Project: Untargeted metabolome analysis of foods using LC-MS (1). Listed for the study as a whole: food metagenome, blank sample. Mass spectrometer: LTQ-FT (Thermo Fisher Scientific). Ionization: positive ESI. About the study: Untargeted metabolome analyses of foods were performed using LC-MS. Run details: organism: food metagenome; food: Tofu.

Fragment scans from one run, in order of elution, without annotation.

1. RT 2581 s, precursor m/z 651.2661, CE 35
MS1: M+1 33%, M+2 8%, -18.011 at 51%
strong (>30%): 589.256 633.109
medium (5-30%): 607.070 615.221
weak (<5%): 489.398 540.128 634.194

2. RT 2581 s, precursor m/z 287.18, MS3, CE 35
strong (>30%): 165.031 213.072 231.054 241.106 258.066 259.068 269.238
medium (5-30%): 105.053 137.111 141.175 144.987 146.949 153.011 185.060 189.162 194.030 245.257
weak (<5%): 111.165 120.993 133.159 197.085 199.200

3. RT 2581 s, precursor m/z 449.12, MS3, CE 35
strong (>30%): 287.125 383.122 431.211
medium (5-30%): 329.145 353.196 395.227 413.201

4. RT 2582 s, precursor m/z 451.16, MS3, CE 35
strong (>30%): 307.145 331.089 349.139 415.208 433.219
medium (5-30%): 191.133 271.164 289.237 389.274 397.198
weak (<5%): 325.234

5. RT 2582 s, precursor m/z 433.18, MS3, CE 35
strong (>30%): 307.203 415.291
medium (5-30%): 289.224 331.257 397.205
weak (<5%): 190.891 371.310

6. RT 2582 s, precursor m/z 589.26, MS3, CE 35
strong (>30%): 287.141 303.237
medium (5-30%): 448.458 449.841 450.458 547.391
weak (<5%): 261.398 406.343 484.765 571.414

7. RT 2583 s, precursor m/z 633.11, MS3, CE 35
strong (>30%): 589.284
medium (5-30%): 615.382
weak (<5%): 475.462 624.550

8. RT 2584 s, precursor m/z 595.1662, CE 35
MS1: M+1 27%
strong (>30%): 287.099 449.150
medium (5-30%): 534.919 572.218
weak (<5%): 180.996 432.870 505.232 526.416 584.476

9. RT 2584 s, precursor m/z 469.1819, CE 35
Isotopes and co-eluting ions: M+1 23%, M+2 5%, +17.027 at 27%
strong (>30%): 433.163 451.182
medium (5-30%): 349.162 415.195
weak (<5%): 325.213

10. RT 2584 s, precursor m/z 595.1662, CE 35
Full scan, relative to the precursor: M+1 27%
strong (>30%): 255.222 288.222 449.308 450.200 451.185 457.446 526.797 527.581 564.419 573.015 590.633
medium (5-30%): 287.199 289.153 384.655 390.438 434.257 434.913 452.354 456.390 486.813 494.021 535.272 535.903 559.818 573.803 578.244 579.431 584.901

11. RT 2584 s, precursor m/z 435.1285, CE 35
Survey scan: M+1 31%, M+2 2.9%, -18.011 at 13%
strong (>30%): 273.068 417.043
medium (5-30%): 315.082 339.221 369.047 381.135 399.099
weak (<5%): 297.174

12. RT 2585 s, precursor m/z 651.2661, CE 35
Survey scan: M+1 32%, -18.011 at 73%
strong (>30%): 589.334 633.129
medium (5-30%): 607.238 615.287
weak (<5%): 467.194 568.853 630.316

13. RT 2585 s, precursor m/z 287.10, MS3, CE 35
strong (>30%): 133.056 165.003 197.283 213.066 231.003 241.080 259.100 269.061
medium (5-30%): 105.109 110.906 120.881 134.945 147.138 153.064 159.012 182.599 189.061 243.239 258.047
weak (<5%): 65.203 156.881 193.929 203.072

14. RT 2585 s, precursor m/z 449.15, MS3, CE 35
strong (>30%): 287.081 353.335 383.201 413.132 431.287
medium (5-30%): 323.253 329.023
weak (<5%): 299.088 395.224

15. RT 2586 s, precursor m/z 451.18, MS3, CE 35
strong (>30%): 307.161 331.177 349.182 415.220 433.153
medium (5-30%): 191.173 271.111 289.095 389.111 397.263
weak (<5%): 325.430 371.201

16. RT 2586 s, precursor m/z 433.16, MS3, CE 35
strong (>30%): 307.137 415.216
medium (5-30%): 289.224 371.276 397.216
weak (<5%): 190.935 271.457 331.191

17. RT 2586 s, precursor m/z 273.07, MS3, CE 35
strong (>30%): 146.987 153.005
medium (5-30%): 179.081 188.823 230.927 254.969
weak (<5%): 67.739 119.202 229.262

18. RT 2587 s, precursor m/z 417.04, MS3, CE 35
strong (>30%): 297.202 339.222 381.166 399.079
medium (5-30%): 285.267 351.159 369.031
weak (<5%): 299.228 387.302

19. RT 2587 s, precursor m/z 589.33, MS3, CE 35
strong (>30%): 287.222 303.238
medium (5-30%): 214.036 216.200 408.232 448.155 571.360
weak (<5%): 261.220 275.170 406.115 407.388 449.171 547.538

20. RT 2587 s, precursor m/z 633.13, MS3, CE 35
strong (>30%): 589.370
medium (5-30%): 541.060 579.565 615.477
weak (<5%): 200.916 336.964 571.114 614.401

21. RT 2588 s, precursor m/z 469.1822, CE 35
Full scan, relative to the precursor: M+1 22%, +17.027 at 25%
strong (>30%): 433.161 451.171
medium (5-30%): 349.284 415.278
weak (<5%): 325.163

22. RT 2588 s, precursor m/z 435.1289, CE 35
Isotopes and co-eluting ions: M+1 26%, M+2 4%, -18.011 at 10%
strong (>30%): 273.150 417.196
medium (5-30%): 315.138 339.214 369.103 381.277 399.167 416.492
weak (<5%): 297.187

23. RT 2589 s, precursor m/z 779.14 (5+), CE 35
strong (>30%): 760.768 766.524 904.718 905.471 931.648 936.827 948.819 1907.316 1994.350
medium (5-30%): 742.005 749.586 753.555 757.355 759.653 762.959 764.228 889.457 897.840 898.632 899.950 900.657 926.826 931.013 941.338 945.513 949.655 956.056 1965.418

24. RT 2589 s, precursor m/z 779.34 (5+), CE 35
strong (>30%): 762.767 766.606 900.158 905.169 937.009 948.976 955.945
medium (5-30%): 742.103 750.048 755.596 757.039 759.960 760.933 763.434 764.324 897.782 898.588 901.497 904.052 906.006 927.308 931.375 932.416 941.352 945.318 949.908 1945.048 1961.189

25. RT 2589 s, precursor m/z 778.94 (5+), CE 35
strong (>30%): 762.666 766.485 900.395 904.920 905.824 932.217 936.966 941.274 948.803 955.976
medium (5-30%): 742.211 749.938 755.184 757.084 758.545 760.746 764.156 889.414 898.578 916.302 924.136 926.729 931.280 944.449 949.465 1883.333 1975.427 1976.547

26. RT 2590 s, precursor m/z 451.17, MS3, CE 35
strong (>30%): 307.225 331.205 349.138 415.248 433.199
medium (5-30%): 271.122 289.183 389.221 397.245
weak (<5%): 191.035 325.307 371.202

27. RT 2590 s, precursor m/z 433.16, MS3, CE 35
strong (>30%): 307.219 415.184
medium (5-30%): 191.159 289.145 371.100 397.183
weak (<5%): 330.949

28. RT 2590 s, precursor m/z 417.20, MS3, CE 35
strong (>30%): 339.201 369.135 381.209 399.134
medium (5-30%): 297.183
weak (<5%): 270.996 278.774 351.234

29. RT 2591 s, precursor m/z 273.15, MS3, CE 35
strong (>30%): 147.011 153.004
medium (5-30%): 231.073
weak (<5%): 189.113 207.057 229.213

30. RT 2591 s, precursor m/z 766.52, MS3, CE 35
strong (>30%): 713.362 714.218 722.136 729.570 742.956 746.428 748.133 753.837
medium (5-30%): 274.105 393.140 480.687 728.612 755.955

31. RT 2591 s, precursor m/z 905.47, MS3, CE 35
strong (>30%): 842.621 875.049 877.364 889.665 895.924
medium (5-30%): 536.968 812.156 836.907 868.090 873.065 881.410 882.901 890.352 893.943 894.571
weak (<5%): 462.707 521.239 832.695 868.844

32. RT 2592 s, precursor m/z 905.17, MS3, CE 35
strong (>30%): 858.141 880.863 884.884 889.519
medium (5-30%): 663.580 781.327 792.959 831.067 834.611 837.009 839.959 851.907 853.501 858.935 864.271 868.812 870.341 872.759 878.320 881.883 882.625 886.480 887.514 892.091 893.312 894.860 897.506
weak (<5%): 895.499

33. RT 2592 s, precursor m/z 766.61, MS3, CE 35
strong (>30%): 721.060 742.326 745.646 748.058 753.668
medium (5-30%): 517.670 725.337 726.235 729.050 730.702 733.414 735.510 751.453
weak (<5%): 237.413 520.921 729.953

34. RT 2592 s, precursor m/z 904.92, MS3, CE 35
strong (>30%): 831.989 861.640 862.771 870.061 889.759
medium (5-30%): 829.583 842.816 853.792 858.116 864.211 869.415 876.913 883.694 889.027 894.469

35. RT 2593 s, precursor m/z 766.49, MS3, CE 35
strong (>30%): 716.227 729.195 743.554 745.983 747.933 751.428
medium (5-30%): 403.048 505.359 742.389 744.388
weak (<5%): 273.897

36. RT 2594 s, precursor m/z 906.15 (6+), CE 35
strong (>30%): 879.521 1099.318 1987.606
medium (5-30%): 887.147 939.137 961.757 984.512 1001.734 1047.048 1050.092 1050.793 1095.061 1098.712 1127.413 1145.073 1173.607 1202.003 1934.423 1958.524 1983.009 1995.643
weak (<5%): 876.429 935.829 957.628 962.528 1042.948 1174.396 1993.276

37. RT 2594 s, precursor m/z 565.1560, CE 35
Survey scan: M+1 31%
strong (>30%): 433.021
medium (5-30%): 271.185
weak (<5%): 403.128

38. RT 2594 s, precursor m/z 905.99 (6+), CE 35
strong (>30%): 879.497 961.841 1099.145
medium (5-30%): 872.385 875.779 939.159 984.539 1001.863 1024.648 1050.250 1094.642 1127.346 1144.942 1173.620 1202.027 1988.420 1993.333
weak (<5%): 844.706 865.836 884.231 887.414 957.465 985.623 1010.408 1046.674 1051.103 1937.086 1985.414

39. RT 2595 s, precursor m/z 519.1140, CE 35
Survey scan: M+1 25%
strong (>30%): 271.096

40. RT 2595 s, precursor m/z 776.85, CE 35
strong (>30%): 733.144 763.708
medium (5-30%): 463.281 672.941 722.759 724.533 728.451 734.235 735.329 738.478 739.310 741.755 742.512 743.278 745.776 747.021 749.654 750.782 751.940 753.028 757.684 758.349 760.703 761.399 762.133 764.900 765.621 766.926

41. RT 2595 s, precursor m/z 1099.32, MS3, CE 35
strong (>30%): 985.914 1010.239 1042.670 1066.578 1079.243 1085.724
medium (5-30%): 499.479 697.261 761.656 936.037 948.241 949.002 951.750 952.866 953.636 957.571 981.329 997.768 998.442 1005.016 1007.027 1029.355 1038.382 1070.269 1077.302 1081.524 1083.866 1087.983

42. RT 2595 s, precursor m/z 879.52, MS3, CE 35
strong (>30%): 548.712 722.409 755.761 796.448 827.250 830.950 834.160 845.039 846.148 862.213 864.273 865.634
medium (5-30%): 350.305 402.409 455.278 456.471 540.520 586.357 611.572 623.206 655.947 678.523 696.636 712.710 788.651 800.223 805.739 867.195

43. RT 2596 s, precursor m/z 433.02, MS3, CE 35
strong (>30%): 271.133
weak (<5%): 415.096

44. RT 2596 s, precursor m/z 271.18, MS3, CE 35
strong (>30%): 153.060 215.026 243.147 253.078
medium (5-30%): 148.896 158.977 200.812 225.103
weak (<5%): 144.913 154.991 164.914 173.278 187.108 197.034 203.044

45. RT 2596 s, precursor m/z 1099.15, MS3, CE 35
strong (>30%): 953.269 1010.601 1033.521 1034.960 1037.958 1042.830 1079.612 1088.274
medium (5-30%): 455.502 499.494 848.382 856.536 912.322 914.439 948.706 956.933 978.692 985.117 986.174 997.774 1005.910 1017.010 1028.699 1058.395 1067.065 1075.068 1077.041 1085.988

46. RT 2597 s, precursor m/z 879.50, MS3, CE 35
strong (>30%): 449.897 490.900 499.491 557.879 796.115 820.571 827.344 844.596 861.967 864.618 865.353
medium (5-30%): 292.225 344.495 362.754 598.445 655.164 679.311 680.900 723.202 785.792 802.478 805.897 833.935 845.403 856.823
weak (<5%): 616.305

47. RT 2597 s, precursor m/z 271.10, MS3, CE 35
strong (>30%): 144.930 153.000 197.135 215.069 225.089 243.145 253.084
medium (5-30%): 169.056 227.244
weak (<5%): 124.999 132.986 148.967 165.062 177.960 183.207 207.094 209.123

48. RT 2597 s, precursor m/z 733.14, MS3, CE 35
strong (>30%): 475.492 490.901 499.544 605.618 633.786 637.399 644.242 649.304 668.559 669.258 679.400 687.780 717.503 720.474 721.511 722.829 723.593
medium (5-30%): 348.302 356.328 508.256 525.371 549.553 563.626 574.337 598.609 682.034 689.218

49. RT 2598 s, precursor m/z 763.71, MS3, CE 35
strong (>30%): 730.561 733.048
medium (5-30%): 718.708 741.275
weak (<5%): 424.570

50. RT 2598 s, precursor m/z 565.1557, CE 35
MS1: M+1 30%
strong (>30%): 433.048
medium (5-30%): 271.076
weak (<5%): 403.169

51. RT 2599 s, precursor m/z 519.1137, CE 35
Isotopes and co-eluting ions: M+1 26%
strong (>30%): 271.034
